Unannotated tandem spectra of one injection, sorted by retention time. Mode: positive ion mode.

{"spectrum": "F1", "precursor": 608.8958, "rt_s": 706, "mzs": [64.9779, 80.9439, 90.9760, 95.0918, 123.0408, 137.0580, 158.9643, 179.0672, 193.0825, 200.9512, 226.9519, 235.1323, 237.1130, 238.1087, 249.1105, 250.1163, 253.1016, 263.1260, 268.9421, 307.1463, 323.1472, 336.9258], "intensities": [13, 4, 8, 4, 10, 5, 10, 5, 4, 100, 8, 7, 5, 4, 7, 4, 4, 4, 4, 5, 9, 12]}

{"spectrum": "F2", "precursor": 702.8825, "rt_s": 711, "mzs": [90.9766, 115.0753, 123.0398, 137.0508, 158.9630, 179.0692, 197.0808, 200.9512, 209.0840, 216.9214, 226.9504, 227.9535, 237.1090, 247.1325, 251.1281, 285.1278, 325.1188, 341.1605, 362.8464, 362.9280, 441.2087, 699.6216], "intensities": [5, 3, 4, 5, 15, 4, 3, 12, 3, 8, 100, 5, 3, 3, 3, 4, 3, 3, 3, 15, 4, 7]}

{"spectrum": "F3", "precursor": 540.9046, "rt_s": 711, "mzs": [83.0590, 90.9791, 123.0414, 158.9604, 179.0682, 193.0876, 195.1012, 200.9516, 209.0770, 216.9241, 221.1121, 223.0966, 226.9502, 237.1082, 253.1057, 268.9510, 295.1565, 311.1429, 323.1530, 336.9272, 538.2597, 539.2767], "intensities": [5, 8, 10, 4, 4, 6, 5, 100, 6, 5, 4, 4, 16, 11, 4, 4, 6, 4, 4, 30, 4, 10]}

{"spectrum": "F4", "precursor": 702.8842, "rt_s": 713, "mzs": [90.9769, 123.0393, 158.9625, 163.0717, 175.0339, 179.1039, 193.0842, 195.0998, 200.9509, 216.9243, 223.0909, 226.9508, 294.9337, 337.2112, 341.1588, 362.9257, 367.1793, 430.9149, 699.6227, 700.6297, 701.3430], "intensities": [7, 3, 23, 6, 4, 6, 4, 4, 20, 4, 3, 100, 7, 4, 4, 15, 4, 8, 6, 4, 4]}

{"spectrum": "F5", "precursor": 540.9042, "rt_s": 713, "mzs": [64.9773, 80.9464, 83.0593, 123.0414, 158.9591, 181.0832, 200.9510, 205.0438, 209.0786, 219.0962, 221.1215, 226.9557, 256.2665, 268.9632, 278.1458, 284.2965, 295.1167, 311.2937, 335.1422, 351.1741, 538.2621, 539.2820], "intensities": [13, 5, 5, 16, 5, 6, 100, 13, 5, 7, 5, 6, 11, 5, 6, 10, 7, 6, 5, 6, 5, 10]}

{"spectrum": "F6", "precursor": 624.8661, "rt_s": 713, "mzs": [90.9775, 123.0412, 158.9636, 181.0826, 200.9516, 216.9210, 226.9515, 237.1088, 393.9736, 415.9720, 455.9793, 475.9958, 477.9895, 540.0076, 541.0097, 558.0210, 622.0283, 623.0294], "intensities": [3, 4, 6, 3, 6, 10, 15, 3, 3, 3, 2, 2, 5, 13, 3, 3, 100, 14]}

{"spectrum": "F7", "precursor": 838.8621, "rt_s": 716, "mzs": [90.9743, 132.9862, 158.9634, 198.9995, 200.9488, 216.9199, 226.9513, 237.1111, 294.9383, 336.9254, 362.9236, 363.9372, 364.9321, 404.9099, 430.9114, 498.9130, 566.8891, 634.8639, 835.8000, 836.4951], "intensities": [7, 6, 12, 5, 5, 5, 100, 6, 18, 10, 46, 9, 7, 5, 64, 10, 11, 7, 6, 7]}

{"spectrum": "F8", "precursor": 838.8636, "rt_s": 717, "mzs": [90.9763, 123.0410, 158.9628, 200.9517, 216.9234, 226.9514, 237.1129, 243.9471, 251.1234, 294.9420, 295.0135, 298.9758, 336.9322, 362.9255, 367.1703, 378.9194, 430.9140, 431.9110, 453.2037, 458.9883, 472.9045, 498.9016], "intensities": [6, 7, 19, 11, 13, 100, 7, 6, 7, 7, 6, 8, 7, 84, 7, 7, 49, 6, 5, 5, 6, 16]}

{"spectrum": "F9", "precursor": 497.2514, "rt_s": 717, "mzs": [61.0022, 83.0602, 90.9768, 121.0643, 123.0421, 137.0573, 158.9636, 161.0937, 163.0736, 179.0679, 179.1024, 181.0805, 195.0950, 197.0790, 226.9507, 235.1278, 237.1059, 251.1210, 267.1248, 318.7899, 365.1960, 495.2743], "intensities": [15, 11, 100, 16, 9, 16, 98, 6, 10, 13, 8, 10, 14, 8, 57, 13, 21, 9, 12, 10, 9, 7]}

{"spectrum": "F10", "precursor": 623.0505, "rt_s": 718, "mzs": [90.9778, 123.0425, 177.0962, 181.1190, 193.0830, 200.9508, 216.9223, 218.9223, 226.9518, 251.1273, 284.9139, 284.9933, 336.9224, 352.8965, 362.9260, 369.1839, 420.8826, 433.3235, 540.0037, 620.3388, 621.3417, 621.4216], "intensities": [8, 10, 8, 7, 7, 19, 43, 9, 100, 10, 15, 10, 10, 29, 16, 7, 14, 7, 9, 7, 7, 11]}

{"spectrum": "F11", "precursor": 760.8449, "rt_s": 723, "mzs": [123.0405, 158.9620, 177.0851, 197.0768, 200.9523, 206.8928, 216.9233, 218.9212, 226.9506, 227.9609, 267.1186, 284.9139, 336.9294, 352.8985, 354.8971, 362.9256, 373.3464, 420.8819, 430.9096, 488.8735, 697.6360, 757.5842], "intensities": [6, 18, 6, 6, 11, 6, 19, 11, 100, 5, 5, 9, 9, 19, 9, 25, 6, 14, 9, 6, 8, 5]}

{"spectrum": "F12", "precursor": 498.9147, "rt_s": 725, "mzs": [90.9767, 123.0402, 158.9629, 177.0874, 181.0812, 193.0822, 195.0967, 197.0762, 223.0941, 226.9510, 237.1110, 251.1229, 253.1035, 271.1075, 293.1389, 295.1500, 351.1758, 362.9245, 367.1709, 369.1858, 496.2606, 497.2364], "intensities": [12, 5, 38, 4, 4, 5, 3, 3, 4, 100, 7, 5, 6, 3, 3, 3, 3, 4, 6, 4, 3, 7]}

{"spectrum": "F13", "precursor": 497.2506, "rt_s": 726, "mzs": [83.0594, 90.9763, 95.0835, 123.0410, 137.0561, 158.9629, 163.0730, 165.0567, 177.0835, 179.1056, 181.0780, 195.0980, 197.0816, 226.9503, 237.1133, 265.0947, 267.1182, 295.1203, 305.2538, 307.1614, 311.1375, 318.7915], "intensities": [9, 100, 5, 13, 6, 98, 6, 5, 5, 6, 6, 5, 9, 60, 16, 7, 8, 6, 4, 6, 5, 5]}

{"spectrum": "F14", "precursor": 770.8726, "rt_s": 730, "mzs": [90.9764, 107.9635, 123.0428, 139.0728, 158.9626, 200.9545, 216.9226, 226.9510, 251.1259, 265.1046, 271.0611, 293.1390, 294.9387, 297.1306, 311.1444, 336.9262, 362.9264, 404.9117, 420.8781, 430.9113, 767.4041, 767.7085], "intensities": [9, 5, 12, 4, 10, 8, 8, 100, 5, 5, 6, 5, 11, 5, 6, 7, 32, 7, 4, 25, 5, 5]}

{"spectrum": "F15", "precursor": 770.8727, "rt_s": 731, "mzs": [80.9464, 94.0435, 123.0408, 124.0464, 137.0558, 138.0642, 158.9618, 181.0849, 216.9193, 226.9497, 237.1130, 279.1587, 294.9424, 298.9799, 336.9248, 351.1759, 362.9282, 399.1920, 430.9148, 767.3959, 767.6984, 768.7275], "intensities": [5, 4, 9, 5, 6, 6, 6, 4, 7, 100, 7, 5, 12, 5, 5, 6, 36, 5, 23, 4, 10, 9]}

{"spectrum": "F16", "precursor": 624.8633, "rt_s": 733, "mzs": [90.9766, 158.9655, 200.9514, 216.9225, 218.9200, 226.9502, 237.1135, 393.9679, 455.9835, 476.0006, 477.9902, 540.0032, 622.0302, 623.0293], "intensities": [4, 5, 2, 4, 2, 13, 3, 3, 3, 2, 5, 10, 100, 19]}

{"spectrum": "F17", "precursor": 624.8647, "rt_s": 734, "mzs": [90.9770, 123.0424, 158.9619, 200.9511, 216.9215, 218.9189, 226.9519, 237.1088, 295.1566, 331.9522, 455.9827, 477.9908, 540.0024, 622.0299, 623.0328], "intensities": [3, 4, 5, 4, 11, 6, 14, 3, 2, 2, 3, 2, 15, 100, 16]}

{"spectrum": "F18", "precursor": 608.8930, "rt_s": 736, "mzs": [123.0420, 137.0581, 158.9619, 178.0997, 193.0858, 195.0577, 200.9519, 201.9567, 209.0801, 221.1142, 226.9499, 237.1090, 251.1255, 253.1079, 267.1157, 291.1600, 293.1768, 295.1484, 307.1428, 335.2133, 336.9272, 607.3433], "intensities": [7, 4, 5, 3, 5, 4, 100, 3, 6, 3, 8, 4, 5, 4, 4, 3, 3, 4, 4, 3, 11, 3]}

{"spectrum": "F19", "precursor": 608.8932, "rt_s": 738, "mzs": [64.9771, 90.9756, 123.0421, 132.9875, 137.0577, 158.9619, 193.0848, 195.0948, 197.0788, 200.9516, 201.9572, 221.1212, 223.0930, 226.9502, 235.1010, 237.1084, 251.1219, 323.1398, 336.9298, 337.9321, 379.1811, 607.3165], "intensities": [8, 10, 3, 4, 3, 4, 4, 4, 4, 100, 3, 3, 4, 11, 3, 6, 4, 3, 15, 3, 4, 3]}

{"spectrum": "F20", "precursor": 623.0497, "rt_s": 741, "mzs": [90.9761, 123.0404, 158.9614, 179.0664, 200.9556, 216.9226, 217.0802, 218.9162, 226.9514, 265.1011, 331.9513, 393.9711, 395.9633, 413.9744, 415.9726, 455.9931, 457.9889, 475.9994, 477.9867, 540.0035, 558.0269, 621.4120], "intensities": [30, 23, 22, 11, 13, 40, 11, 18, 64, 11, 14, 18, 11, 12, 16, 21, 16, 25, 26, 100, 35, 13]}

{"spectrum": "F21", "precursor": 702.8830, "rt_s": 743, "mzs": [90.9767, 123.0400, 137.0551, 158.9632, 175.0342, 209.0779, 216.9213, 226.9523, 227.9565, 228.9566, 237.1087, 263.0868, 294.9382, 309.1280, 309.1667, 351.1804, 362.9231, 423.1932, 430.9101, 497.2327, 699.3725, 699.6333], "intensities": [7, 8, 3, 26, 5, 5, 4, 100, 6, 4, 3, 3, 7, 3, 2, 2, 16, 3, 7, 4, 5, 5]}

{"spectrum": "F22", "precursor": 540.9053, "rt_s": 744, "mzs": [64.9770, 121.0616, 123.0406, 139.0368, 158.9654, 181.0825, 200.9507, 211.0917, 223.0933, 235.0960, 237.1059, 238.1178, 251.0938, 251.1244, 256.2654, 284.1221, 284.2642, 284.3049, 291.1556, 293.1356, 293.1726, 311.2935], "intensities": [13, 7, 8, 7, 15, 12, 100, 8, 6, 7, 9, 11, 11, 9, 14, 9, 7, 8, 14, 11, 9, 9]}

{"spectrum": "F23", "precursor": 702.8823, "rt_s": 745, "mzs": [90.9752, 123.0399, 158.9645, 181.0807, 193.0832, 197.0757, 200.9515, 205.0477, 216.9243, 226.9502, 251.0915, 251.1379, 252.0901, 267.1208, 294.9376, 298.9710, 307.1179, 351.1773, 362.9261, 430.9198, 699.3626, 699.6185], "intensities": [3, 10, 18, 3, 4, 6, 9, 4, 7, 100, 3, 4, 4, 4, 9, 3, 3, 4, 21, 5, 4, 3]}

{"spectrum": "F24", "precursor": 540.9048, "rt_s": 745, "mzs": [64.9780, 90.9758, 123.0410, 158.9630, 181.0805, 195.1029, 197.0778, 200.9521, 205.0430, 205.0783, 209.0776, 221.1147, 226.9503, 235.1282, 237.1075, 251.1237, 256.2664, 274.2744, 284.2969, 311.2901, 336.9240, 539.2703], "intensities": [9, 9, 18, 11, 17, 10, 12, 100, 8, 6, 14, 10, 11, 7, 10, 7, 16, 6, 9, 13, 8, 7]}

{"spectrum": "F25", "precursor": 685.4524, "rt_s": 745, "mzs": [123.0399, 124.0526, 125.0497, 137.0580, 158.9631, 181.0831, 195.1000, 200.9530, 206.8909, 211.0901, 216.9224, 218.9174, 226.9509, 237.1149, 249.1089, 251.1203, 285.0146, 325.1544, 352.9024, 383.1668, 683.3540, 683.6296], "intensities": [38, 16, 15, 15, 26, 27, 23, 15, 17, 15, 73, 25, 100, 19, 16, 18, 15, 13, 19, 13, 17, 31]}

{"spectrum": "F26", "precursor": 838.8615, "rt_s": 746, "mzs": [126.0295, 158.9632, 200.9576, 210.0834, 216.9224, 226.9517, 227.9522, 231.0583, 251.1223, 293.1348, 294.9403, 295.1544, 362.9281, 363.9282, 430.9160, 431.9137, 498.8994, 502.9465, 563.3982, 566.8837, 566.9389, 836.4585], "intensities": [6, 11, 5, 7, 5, 99, 8, 6, 8, 6, 27, 9, 81, 9, 100, 6, 10, 6, 5, 20, 7, 7]}

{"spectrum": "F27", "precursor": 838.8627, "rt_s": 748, "mzs": [123.0430, 132.9892, 158.9613, 179.0684, 200.9502, 226.9506, 238.9859, 251.1265, 294.9443, 295.1432, 336.9331, 352.8978, 362.9266, 368.8864, 369.1769, 393.1531, 405.9163, 425.2048, 430.9129, 431.9161, 498.9052, 566.8976], "intensities": [4, 3, 6, 4, 4, 100, 3, 4, 7, 4, 7, 8, 44, 4, 3, 4, 3, 4, 51, 4, 6, 7]}

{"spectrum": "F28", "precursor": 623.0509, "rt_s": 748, "mzs": [80.9488, 90.9753, 123.0397, 158.9646, 195.0985, 200.9557, 216.9245, 225.0734, 226.9505, 237.1093, 295.1517, 311.1453, 352.8975, 393.9710, 413.9769, 455.9874, 457.9721, 475.9908, 477.9906, 540.0054, 541.0106, 558.0088], "intensities": [10, 14, 19, 18, 10, 21, 43, 10, 81, 13, 16, 10, 9, 13, 11, 19, 11, 25, 24, 100, 18, 28]}

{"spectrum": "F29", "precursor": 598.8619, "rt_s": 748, "mzs": [90.9760, 123.0409, 137.0588, 158.9633, 200.9510, 216.9181, 225.0735, 226.9507, 237.1079, 239.1246, 309.1287, 309.1722, 323.1817, 326.8974, 336.9253, 362.9248, 393.1803, 394.8846, 462.8723, 595.2818, 596.3162, 597.3143], "intensities": [16, 11, 8, 18, 100, 12, 9, 98, 9, 10, 9, 10, 10, 26, 19, 9, 9, 19, 8, 9, 13, 26]}

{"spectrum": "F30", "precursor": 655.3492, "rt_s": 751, "mzs": [83.0587, 90.9763, 123.0415, 137.0562, 158.9633, 181.0845, 195.1000, 197.0773, 200.9533, 209.0798, 216.9232, 218.9197, 226.9508, 237.1081, 243.9398, 253.1054, 277.1336, 293.1379, 295.1511, 311.1457, 352.8947, 653.3521], "intensities": [12, 42, 38, 17, 35, 18, 21, 19, 28, 10, 31, 13, 100, 20, 18, 11, 11, 11, 19, 18, 10, 22]}

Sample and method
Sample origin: Homo sapiens
Instrument: maXis
Material: feces
Clinical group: Crohn's disease
Project: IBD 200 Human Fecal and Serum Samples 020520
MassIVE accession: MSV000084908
